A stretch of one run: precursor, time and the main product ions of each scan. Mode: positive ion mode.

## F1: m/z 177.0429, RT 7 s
M/Z	Rel. Int.
56.9656	999
98.9746	593
116.9855	286
119.0877	795
134.9942	308
149.0257	162

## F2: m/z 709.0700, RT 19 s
M/Z	Rel. Int.
177.0325	215
179.0292	64
283.0327	151
285.0291	96
336.0333	999
338.0304	854
389.0330	38
391.0298	43
442.0330	89
444.0290	140
495.0308	28
497.0310	61

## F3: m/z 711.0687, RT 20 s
M/Z	Rel. Int.
177.0430	120
179.0398	77
283.0492	88
285.0465	122
287.0428	29
336.0535	502
338.0505	999
340.0471	312
389.0558	31
391.0531	90
393.0491	44
442.0583	61
444.0566	231
446.0534	159
497.0589	98
499.0560	96
658.0663	29
711.0687	137

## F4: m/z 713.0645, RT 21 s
M/Z	Rel. Int.
177.0430	114
179.0402	125
181.0372	26
283.0492	64
285.0467	155
287.0433	88
336.0534	287
338.0507	999
340.0477	805
342.0443	146
391.0525	92
393.0502	109
395.0472	30
442.0586	25
444.0565	189
446.0538	319
448.0505	131
497.0592	63
499.0570	157
501.0532	94
551.0617	25
552.0603	36
553.0594	21
660.0627	40
713.0657	173

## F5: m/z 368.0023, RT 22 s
M/Z	Rel. Int.
120.9629	48
121.9687	24
132.0772	75
134.0166	38
136.9427	51
162.1120	999
186.9938	104
187.9987	75
202.9667	681
203.0571	373
203.9716	246
270.0060	71
284.9680	177
284.9785	92
285.9777	479
368.0026	250

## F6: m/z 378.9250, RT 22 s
M/Z	Rel. Int.
96.9219	166
112.8988	242
114.8924	298
116.8911	666
132.0737	77
138.9359	338
162.1116	938
186.9952	58
187.9987	92
198.0879	71
202.9673	986
203.0502	574
203.9306	24
203.9724	483
238.8802	78
244.9458	53
246.9456	26
262.9172	27
262.9309	109
268.9961	304
269.9990	488
280.8981	85
284.9719	457
285.9740	999
296.8479	58
296.8739	232
367.9750	311
368.0010	157
368.0216	291

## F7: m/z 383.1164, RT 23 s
M/Z	Rel. Int.
120.9658	105
136.9398	967
162.1115	43
186.9956	20
202.9688	526
203.0523	45
203.9713	33
218.9431	820
284.9723	610
285.9752	89
296.8704	38
300.9467	999
368.0047	25
379.1712	23

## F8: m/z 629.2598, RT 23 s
M/Z	Rel. Int.
112.8958	34
120.9664	25
136.9399	170
138.9398	21
186.9941	301
202.9680	292
210.8724	20
218.9422	452
234.9153	44
236.9143	52
268.8279	101
268.9985	468
276.9016	68
284.9715	690
285.9745	26
292.8733	183
300.9455	999
316.9200	39
332.9021	22
334.8983	44
366.9747	61
368.0055	34
382.9495	291
432.8344	93
433.0062	159
448.8059	33
448.9788	206
464.9500	510
465.9597	29
530.8163	36
530.9810	171
546.9532	245

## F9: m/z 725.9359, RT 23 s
M/Z	Rel. Int.
136.9391	130
186.9946	121
202.9681	289
218.9427	416
234.9160	68
268.8322	103
268.9979	302
276.9027	82
284.9713	729
292.8753	180
294.8745	47
300.9452	999
308.8521	34
316.9173	64
318.9194	34
332.8952	47
334.8916	61
351.0046	44
366.9746	119
382.9468	295
432.8390	66
433.0075	161
448.8067	32
448.9790	249
464.9503	578
472.8586	33
530.8082	64
530.8495	35
530.9808	280
531.7961	38
545.9224	35
546.9539	355
628.7728	33
628.9567	622
629.2519	62
629.3106	126

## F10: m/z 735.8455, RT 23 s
M/Z	Rel. Int.
136.9397	167
186.9945	133
202.9701	301
218.9425	450
234.9143	184
236.9154	116
268.8312	133
268.9982	373
276.9044	177
284.9716	630
292.8751	586
294.8712	150
300.9466	999
310.8439	81
316.9187	341
332.8893	115
334.8925	98
366.9699	120
382.9505	316
432.8361	87
433.0056	225
448.9756	351
456.8842	192
464.9515	798
480.9221	154
496.8956	90
530.8057	85
530.9810	305
546.9542	445
554.8571	97
555.8552	135
628.9553	579
629.2540	119
629.3207	170
637.8648	96
735.8455	292

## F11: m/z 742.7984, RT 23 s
M/Z	Rel. Int.
136.9385	184
202.9681	123
218.9420	438
234.9164	155
268.8288	63
268.9972	88
276.9006	56
284.9719	312
292.8756	358
300.9452	999
316.9191	563
332.8940	95
382.9494	236
398.9208	245
414.8979	63
448.8078	59
448.9737	118
464.7845	54
464.9514	621
472.8518	61
480.9261	520
496.8953	120
530.9783	84
546.7816	78
546.9537	313
554.8550	50
562.7534	51
562.9291	818
572.8339	48
578.9009	597
628.9561	303
629.3125	52
644.7661	94
644.9293	288
660.9010	113
735.8401	153

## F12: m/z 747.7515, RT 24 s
M/Z	Rel. Int.
136.9396	147
202.9673	76
218.9423	446
234.9149	188
284.9718	276
292.8730	275
294.8714	52
300.9448	999
308.8471	60
316.9188	613
332.8934	81
382.9469	179
398.9227	249
414.9002	60
448.8071	71
448.9807	61
464.7844	74
464.9514	582
480.9263	538
496.9019	84
530.9766	63
538.8841	56
546.7865	86
546.9557	232
562.7532	68
562.9271	647
570.8276	52
578.9012	453
628.9568	180
629.3161	58
644.7689	56
644.9264	262
660.9010	92
735.8467	69
742.7371	109
742.9089	986

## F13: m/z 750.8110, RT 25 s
M/Z	Rel. Int.
136.9393	123
210.8696	75
218.9430	235
234.9159	194
276.9013	100
284.9737	96
292.8754	999
294.8733	255
300.9458	197
308.8486	181
316.9200	379
332.8920	107
390.8504	108
392.9060	80
398.9233	106
414.8946	81
456.8807	166
458.8782	93
472.8548	571
474.8517	113
480.9273	110
488.8230	161
496.8995	194
538.8774	96
540.8838	106
554.8591	148
556.8537	136
562.9335	122
570.8308	679
578.8911	90
594.8741	85
636.8593	134
652.8380	142
654.8298	153
668.8062	311
750.8109	283

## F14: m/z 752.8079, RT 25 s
M/Z	Rel. Int.
218.9420	254
234.9162	256
276.8989	120
292.8744	999
294.8705	401
300.9446	240
308.8460	202
316.9193	513
332.8939	141
390.8498	105
392.9074	214
398.9196	175
414.8954	145
456.8802	139
458.8759	90
472.8524	697
474.8496	284
480.9249	141
488.8296	208
496.8988	173
538.8831	132
554.8562	245
556.8489	233
562.9309	116
570.8314	775
572.8370	280
578.8997	122
586.8060	105
594.8756	143
636.8583	188
638.8547	150
652.8266	117
654.8259	315
668.8119	290
750.8133	382
752.8051	367

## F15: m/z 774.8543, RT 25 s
M/Z	Rel. Int.
136.9386	133
218.9410	320
234.9157	296
292.8740	280
294.8720	174
300.9443	331
308.8505	52
316.9190	988
332.8926	232
390.8504	47
392.9055	71
398.9238	284
414.8965	312
456.8800	74
458.8817	86
472.8548	214
474.8506	111
480.9232	412
488.8297	94
496.8982	706
512.8749	150
554.8582	123
556.8514	126
570.8320	245
572.8286	134
578.9008	589
594.8755	792
610.8480	133
636.8574	58
652.8299	57
654.8265	139
668.8071	91
676.8762	374
750.8099	192
752.8106	195
774.8554	999

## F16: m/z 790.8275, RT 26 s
M/Z	Rel. Int.
136.9400	89
218.9414	252
234.9164	324
292.8740	78
294.8701	40
300.9446	224
316.9183	999
332.8925	368
382.9447	29
398.9213	191
414.8958	333
456.8800	28
472.8535	77
474.8539	45
480.9280	221
488.8241	30
496.8984	662
512.8707	350
528.8383	28
554.8583	52
556.8513	59
570.8294	104
572.8328	67
578.7424	25
578.9000	302
594.8751	710
610.8492	334
652.8331	37
654.8232	28
668.8039	31
676.8760	227
692.8510	157
750.8121	59
752.8086	70
774.8528	538
790.8273	436

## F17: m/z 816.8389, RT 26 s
M/Z	Rel. Int.
136.9377	48
218.9401	264
234.9164	405
292.8747	97
300.9436	176
316.9187	999
332.8938	434
398.9211	201
414.8975	323
430.8641	40
456.8820	58
472.8535	88
474.8445	43
480.9254	209
496.8994	645
512.8721	373
538.8832	70
554.8518	82
556.8599	51
562.9240	61
570.8343	94
572.8326	34
578.9002	248
594.8772	734
610.8495	365
636.8627	64
654.8330	44
676.8781	203
692.8535	166
692.8790	41
718.8685	58
750.8014	47
752.8094	60
774.8547	455
790.8303	483
816.8361	163

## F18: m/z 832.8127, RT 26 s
M/Z	Rel. Int.
218.9417	223
234.9165	416
276.9027	77
292.8730	384
300.9459	351
316.9190	999
332.8925	475
398.9218	272
414.8953	500
440.9049	152
456.8752	185
456.8961	69
472.8589	221
480.9230	119
496.8976	908
498.8917	80
512.8718	528
538.8873	147
554.8533	140
556.8521	103
570.8286	203
578.8996	344
594.8756	886
610.8479	620
636.8543	161
652.8323	114
654.8411	72
676.8835	253
692.8478	311
718.8491	204
734.8404	100
758.8868	106
774.8515	619
790.8278	734
816.8448	422
832.8108	302

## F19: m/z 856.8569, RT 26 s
M/Z	Rel. Int.
136.9382	82
218.9403	254
234.9159	306
276.9019	82
292.8737	291
300.9448	343
316.9180	999
332.8929	402
398.9232	288
414.8929	338
456.8829	110
472.8549	266
480.9229	458
496.8966	784
512.8729	294
528.8470	75
554.8572	215
562.9336	164
570.8329	103
578.8995	682
594.8721	779
610.8323	94
610.8525	267
612.8340	115
636.8557	113
652.8214	106
660.9065	246
676.8803	502
692.8450	169
734.8585	96
758.8760	317
774.8503	486
790.8300	463
816.8427	207
832.8108	387
856.8575	805

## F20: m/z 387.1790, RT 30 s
M/Z	Rel. Int.
53.0534	23
61.0361	29
105.0704	999
111.0422	22
117.0662	23
119.0490	42
119.0567	66
121.0648	277
127.0416	54
129.0542	40
136.9397	160
137.0616	44
147.0643	45
203.1093	30
387.1752	700

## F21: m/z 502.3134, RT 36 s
M/Z	Rel. Int.
88.1129	696
454.1692	489
473.2625	562
502.3141	999

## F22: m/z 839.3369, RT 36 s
M/Z	Rel. Int.
425.1349	206
453.1661	999
454.1697	29
473.2631	33
502.3148	143
839.3375	100

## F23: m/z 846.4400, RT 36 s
M/Z	Rel. Int.
119.0852	134
135.0800	45
281.1376	125
295.1162	29
397.1989	29
415.2088	999
432.2354	613
453.1652	44
846.4371	422

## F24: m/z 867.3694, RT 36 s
M/Z	Rel. Int.
415.2094	30
451.7223	52
453.1651	999
454.0573	117
454.0779	56
454.2439	80
454.2885	21
454.3780	103
454.4091	103
454.5541	264
454.7200	184
454.8795	139
455.0562	93
867.3654	412

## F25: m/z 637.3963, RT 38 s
M/Z	Rel. Int.
175.1315	48
223.1134	80
233.1734	35
281.1369	26
291.2170	23
349.2548	19
415.2092	295
437.1895	12
460.2654	470
541.3893	208
558.3052	12
558.4181	565
635.3470	12
637.3875	999

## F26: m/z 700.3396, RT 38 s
M/Z	Rel. Int.
223.1144	45
286.1422	201
286.3088	22
415.2082	127
453.1628	34
454.1681	44
460.2662	186
541.3915	84
558.4167	230
637.3870	999

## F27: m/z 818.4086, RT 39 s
M/Z	Rel. Int.
119.0847	167
135.0792	43
201.0537	23
281.1351	69
286.1415	372
286.3091	48
387.1805	172
404.2051	99
415.2089	999
432.2347	611
453.1641	79
454.1709	76
460.2649	159
541.3894	72
558.4176	235
635.3364	21
637.3882	981
818.4128	185

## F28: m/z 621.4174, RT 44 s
M/Z	Rel. Int.
115.0528	11
117.0693	18
119.0851	245
129.0536	12
133.0642	28
135.0793	225
147.0644	12
281.1354	65
397.1969	8
415.2085	393
432.2360	15
437.1873	9
621.4111	999

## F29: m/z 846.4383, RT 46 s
M/Z	Rel. Int.
119.0854	98
135.0799	26
281.1375	71
415.2094	999
432.2365	472
473.2635	33
846.4390	203

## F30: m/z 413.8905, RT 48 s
M/Z	Rel. Int.
115.0565	43
117.0696	30
119.0843	999
120.0856	22
133.0639	260
134.0662	59
135.0803	287
149.0925	31
181.1003	31
257.0576	24
263.1262	302
280.1313	55
313.1183	307
369.1778	233
397.1969	254

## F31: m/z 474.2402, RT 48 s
M/Z	Rel. Int.
59.0622	999
60.0647	123
60.0828	98
88.1125	66
119.0845	728
133.0636	43
133.0999	221
135.0794	229
147.0652	29
149.0943	64
263.1263	130
281.1381	91
295.1510	39
313.1183	137
369.1797	116
397.1976	141
414.1974	35
414.2370	508
415.2093	626
429.2251	554
457.2202	122

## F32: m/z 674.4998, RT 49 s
M/Z	Rel. Int.
59.0512	17
175.1314	63
233.1728	45
291.2148	25
349.2562	17
414.2389	23
415.2089	100
429.2248	79
437.1888	22
457.2185	22
474.2715	757
614.1785	195
616.1744	16
657.4763	169
674.5003	999

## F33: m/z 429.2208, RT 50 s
M/Z	Rel. Int.
59.0611	22
119.0844	261
133.0658	26
133.0999	190
147.1151	30
175.0117	57
227.0435	34
257.0579	145
313.1184	999
368.9395	28
369.0068	38
369.1817	522
369.2551	30
369.2772	31
373.1742	48

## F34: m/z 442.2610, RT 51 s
M/Z	Rel. Int.
115.0518	20
117.0696	19
119.0844	594
129.0555	21
133.0644	57
133.1005	53
135.0792	98
145.1015	17
149.0928	14
159.1145	20
175.0133	25
187.1079	26
199.1095	15
257.0563	54
263.1261	142
279.1241	13
312.1200	21
313.1187	485
313.1465	21
330.1548	24
369.0048	22
369.0831	12
369.1811	363
369.2720	24
373.1829	26
389.3118	21
397.1982	257
407.3246	18
425.3306	27
429.1461	25
429.2264	235
429.3115	116
442.2550	999

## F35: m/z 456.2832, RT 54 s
M/Z	Rel. Int.
59.0619	58
88.1123	125
119.0841	20
147.1143	11
156.1367	59
217.1916	8
223.1668	13
235.2040	14
251.1957	14
253.2164	10
279.2295	21
303.2306	18
321.2399	11
327.1974	14
357.3106	9
367.2989	10
375.3232	68
385.3067	61
393.3358	16
403.3186	115
421.3298	148
439.3379	173
456.2823	999

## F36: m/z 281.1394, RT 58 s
M/Z	Rel. Int.
69.0727	45
71.0853	41
119.0865	23
121.1002	20
123.1204	47
127.0879	21
131.0878	35
133.0638	213
133.1006	101
135.1180	70
145.1008	37
147.1154	177
149.1312	48
161.1305	23
203.1805	149
204.1908	26
212.2386	53
230.2470	999
253.1633	179
253.2723	39

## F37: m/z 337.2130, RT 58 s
M/Z	Rel. Int.
129.0853	30
133.0644	93
135.0586	31
147.1154	115
149.1325	45
161.1313	34
175.1551	26
191.1829	27
203.1782	146
212.2367	29
230.2480	999
230.2697	30
253.1607	150
253.2678	21
281.2592	236
321.2369	709
321.2805	48
321.3223	36

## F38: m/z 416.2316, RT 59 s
M/Z	Rel. Int.
83.0500	24
116.0594	21
117.0689	40
119.0852	999
120.0886	350
133.0641	465
134.0679	28
135.0804	282
136.0830	46
147.0646	25
175.0148	24
175.0564	35
227.0465	50
230.2468	56
251.1287	59
263.1290	42
264.1274	52
281.1350	141
282.1424	30
283.1078	41
287.0674	127
313.1204	27
321.2374	91
327.0734	21
337.2231	59
343.1293	627
371.1974	30
385.3112	23
398.2057	140
399.1944	742
399.2468	23

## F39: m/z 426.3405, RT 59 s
M/Z	Rel. Int.
119.0829	80
120.0898	41
129.0728	32
133.0639	147
133.0845	33
134.0712	27
135.0792	134
175.0173	46
175.0593	28
201.1258	25
227.0440	75
227.0555	67
230.2554	35
231.0768	24
235.1479	68
251.1270	36
264.1300	105
279.1207	56
281.1373	135
283.1131	36
287.0659	250
315.1288	63
321.2418	116
327.0885	54
337.2112	64
343.1309	999
398.2013	90
398.2149	35
399.1931	819
399.2487	35
409.3173	41
415.2119	641
416.2139	285
416.2484	83
416.2895	65
416.3656	29

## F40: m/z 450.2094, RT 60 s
M/Z	Rel. Int.
119.0851	163
135.0788	22
261.1125	24
281.1367	146
287.0681	29
303.1210	21
343.1290	110
349.0919	50
391.1613	27
399.1917	124
405.1525	21
415.2101	692
416.2129	56
416.2705	32
426.3329	30
432.2361	61
433.1736	109
437.1447	54
437.1924	999
439.1740	43
439.1949	62

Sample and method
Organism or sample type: Homo sapiens
Study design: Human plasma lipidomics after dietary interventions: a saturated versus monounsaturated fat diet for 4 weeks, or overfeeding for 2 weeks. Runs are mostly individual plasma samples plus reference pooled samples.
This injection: material: plasma
Title: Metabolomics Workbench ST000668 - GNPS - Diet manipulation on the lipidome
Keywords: Metabolomics Workbench, ST000668, MS analysis
